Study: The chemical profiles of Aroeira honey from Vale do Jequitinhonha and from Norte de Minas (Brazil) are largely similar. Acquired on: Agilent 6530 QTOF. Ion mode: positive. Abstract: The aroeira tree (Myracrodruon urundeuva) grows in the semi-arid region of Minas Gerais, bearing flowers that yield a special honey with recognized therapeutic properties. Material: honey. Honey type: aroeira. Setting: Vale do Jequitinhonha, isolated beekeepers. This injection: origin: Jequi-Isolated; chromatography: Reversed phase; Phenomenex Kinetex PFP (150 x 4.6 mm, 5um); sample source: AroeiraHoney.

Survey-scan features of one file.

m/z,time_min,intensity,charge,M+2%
165.902,1.17,1.5e3,-,-
393.296,1.17,1.5e3,-,-
188.881,1.17,1.2e3,-,-
273.184,1.18,1.6e3,-,-
271.207,1.18,1.1e3,-,-
250.086,1.19,1.9e3,-,-
129.054,1.19,1.6e3,-,-
307.107,1.19,1.1e3,-,-
146.061,1.19,1.0e3,-,-
114.064,1.20,1.3e3,-,-
107.069,1.20,1.1e3,-,-
124.966,1.20,1.1e3,-,-
152.059,1.20,1.0e3,-,-
331.321,1.21,1.2e3,-,-
112.999,1.21,9.1e2,-,-
236.148,1.21,8.6e2,-,-
127.039,1.22,2.2e3,-,-
371.316,1.22,1.4e3,-,-
124.039,1.22,1.0e3,-,-
203.053,1.23,2.7e3,-,-
207.033,1.23,9.5e2,-,-
338.344,1.23,8.5e2,-,-
167.033,1.24,2.1e3,-,-
166.958,1.24,9.6e2,-,-
125.927,1.25,1.2e3,-,-
558.433,1.25,9.2e2,-,-
122.945,1.26,1.1e3,-,-
311.143,1.26,9.1e2,-,-
104.106,1.26,8.8e2,-,-
419.316,1.27,1.8e3,-,-
179.070,1.27,1.7e3,-,-
297.240,1.27,1.3e3,-,-
255.269,1.27,1.1e3,-,-
295.264,1.27,9.6e2,-,-
259.202,1.27,9.2e2,-,-
235.169,1.27,8.7e2,-,-
132.005,1.27,8.4e2,-,-
309.126,1.27,1.2e3,-,-
113.060,1.27,1.0e3,-,-
135.081,1.27,9.7e2,-,-
527.392,1.27,9.5e2,-,-
273.221,1.28,1.3e3,-,-
267.267,1.28,8.4e2,-,-
107.086,1.29,1.0e3,-,-
135.115,1.29,1.0e3,-,-
275.258,1.29,1.0e3,-,-
160.112,1.29,9.5e2,-,-
273.222,1.29,8.6e2,-,-
110.070,1.30,2.2e3,-,-
382.148,1.30,1.7e3,1,-
297.243,1.30,8.5e2,-,-
393.300,1.31,1.4e3,-,-
105.034,1.31,1.4e3,-,-
114.066,1.31,1.3e3,-,-
338.343,1.31,1.2e3,-,-
115.039,1.31,9.3e2,-,-
152.979,1.32,1.4e3,-,-
175.922,1.32,9.5e2,-,-
152.056,1.32,9.0e2,-,-
161.096,1.32,8.6e2,-,-
544.420,1.32,1.2e3,-,-
133.065,1.33,1.2e3,-,-
110.011,1.33,1.1e3,-,-
353.304,1.33,9.9e2,-,-
154.975,1.33,8.8e2,-,-
114.946,1.34,9.0e2,-,-
422.326,1.34,8.6e2,-,-
127.074,1.36,9.4e2,-,-
175.919,1.37,1.3e3,-,-
441.802,1.37,1.2e3,-,-
181.986,1.37,8.4e2,-,-
142.908,1.38,9.6e2,-,-
134.942,1.40,1.1e3,-,-
271.206,1.40,1.1e3,-,-
115.931,1.40,9.2e2,-,-
105.070,1.40,8.9e2,-,-
223.064,1.41,9.8e2,-,-
122.095,1.42,1.3e3,-,-
126.967,1.42,1.2e3,-,-
150.113,1.43,1.1e3,-,-
188.882,1.43,9.2e2,-,-
106.992,1.43,9.6e2,-,-
331.318,1.44,1.2e3,-,-
269.189,1.44,9.7e2,-,-
146.097,1.44,8.9e2,-,-
132.005,1.44,8.9e2,-,-
158.003,1.45,1.2e3,-,-
125.928,1.45,1.0e3,-,-
130.008,1.45,8.5e2,-,-
102.014,1.45,8.5e2,-,-
122.097,1.46,3.1e3,-,-
109.943,1.46,1.7e3,-,-
924.014,1.46,1.4e3,-,-
124.964,1.46,1.2e3,-,-
234.908,1.46,1.0e3,-,-
120.908,1.46,9.7e2,-,-
109.102,1.47,1.6e3,-,-
213.185,1.47,8.8e2,-,-
104.009,1.48,2.5e3,-,-
273.186,1.48,1.8e3,-,-
122.054,1.48,1.6e3,-,-
315.156,1.48,1.3e3,-,-
101.060,1.48,1.0e3,-,-
279.159,1.48,2.5e3,-,-
393.297,1.48,2.1e3,1,-
151.029,1.48,1.2e3,-,-
218.933,1.48,9.6e2,-,-
255.268,1.48,9.2e2,-,-
175.920,1.49,1.3e3,-,-
135.081,1.49,1.0e3,-,-
263.239,1.50,1.0e3,-,-
420.320,1.50,8.4e2,-,-
118.086,1.51,2.7e3,-,-
943.993,1.51,9.8e2,-,-
243.941,1.51,8.8e2,-,-
216.942,1.52,1.1e3,-,-
132.004,1.52,1.1e3,-,-
297.239,1.54,1.5e3,-,-
193.929,1.54,1.4e3,-,-
134.941,1.55,1.2e3,-,-
125.926,1.55,1.1e3,-,-
133.065,1.55,9.2e2,-,-
122.096,1.56,2.0e3,-,-
273.223,1.57,1.1e3,-,-
167.035,1.59,1.6e3,-,-
338.341,1.59,8.6e2,-,-
392.288,1.60,1.4e3,-,-
154.975,1.61,1.0e3,-,-
371.316,1.61,8.6e2,-,-
152.980,1.62,1.8e3,-,-
112.998,1.62,1.0e3,-,-
132.101,1.63,1.3e3,-,-
234.149,1.64,1.8e3,-,-
341.267,1.64,1.0e3,-,-
142.950,1.65,1.1e3,-,-
109.945,1.65,1.7e3,-,-
419.316,1.65,1.4e3,-,-
207.032,1.65,1.1e3,-,-
124.961,1.65,1.1e3,-,-
107.070,1.65,1.1e3,-,-
122.968,1.66,2.1e3,-,-
142.906,1.66,1.1e3,-,-
106.972,1.67,1.5e3,-,-
309.124,1.67,1.4e3,-,-
198.932,1.68,1.7e3,-,-
149.063,1.70,1.7e3,-,-
134.942,1.70,9.6e2,-,-
315.152,1.70,9.4e2,-,-
113.966,1.71,1.5e3,-,-
168.953,1.71,1.2e3,-,-
105.034,1.72,1.3e3,-,-
122.947,1.72,1.0e3,-,-
422.326,1.73,8.8e2,-,-
175.919,1.74,1.6e3,-,-
193.928,1.74,1.2e3,-,-
127.073,1.74,9.8e2,-,-
218.932,1.74,9.0e2,-,-
371.318,1.75,1.3e3,-,-
125.928,1.75,1.2e3,-,-
217.112,1.75,9.3e2,-,-
156.925,1.75,9.1e2,-,-
109.944,1.76,1.8e3,-,-
124.962,1.76,1.2e3,-,-
168.950,1.78,9.3e2,-,-
157.007,1.78,9.1e2,-,-
220.924,1.78,9.1e2,-,-
137.964,1.79,1.3e3,-,-
110.976,1.80,1.2e3,-,-
271.208,1.80,9.3e2,-,-
109.101,1.81,1.1e3,-,-
234.148,1.81,1.7e3,-,-
331.318,1.82,1.0e3,-,-
338.341,1.82,9.7e2,-,-
113.059,1.83,1.5e3,-,-
122.053,1.83,1.5e3,-,-
105.032,1.84,1.2e3,-,-
216.941,1.85,1.2e3,-,-
392.286,1.86,1.1e3,-,-
241.944,1.88,2.2e3,-,-
149.061,1.89,1.7e3,-,-
218.933,1.89,1.2e3,-,-
441.801,1.89,1.1e3,-,-
154.973,1.89,9.7e2,-,-
309.121,1.91,1.0e3,-,-
174.991,1.91,8.7e2,-,-
216.124,1.91,8.6e2,-,-
240.943,1.92,2.7e3,-,-
115.931,1.93,8.5e2,-,-
107.069,1.94,9.7e2,-,-
133.101,1.94,9.0e2,-,-
233.139,1.94,8.9e2,-,-
116.932,1.95,1.5e3,-,-
135.117,1.95,9.1e2,-,-
112.957,1.96,1.2e3,-,-
273.184,1.97,1.3e3,-,-
392.289,1.97,1.1e3,-,-
331.322,1.97,9.4e2,-,-
122.097,1.97,2.6e3,-,-
297.241,1.97,2.0e3,-,-
109.944,1.97,1.9e3,-,-
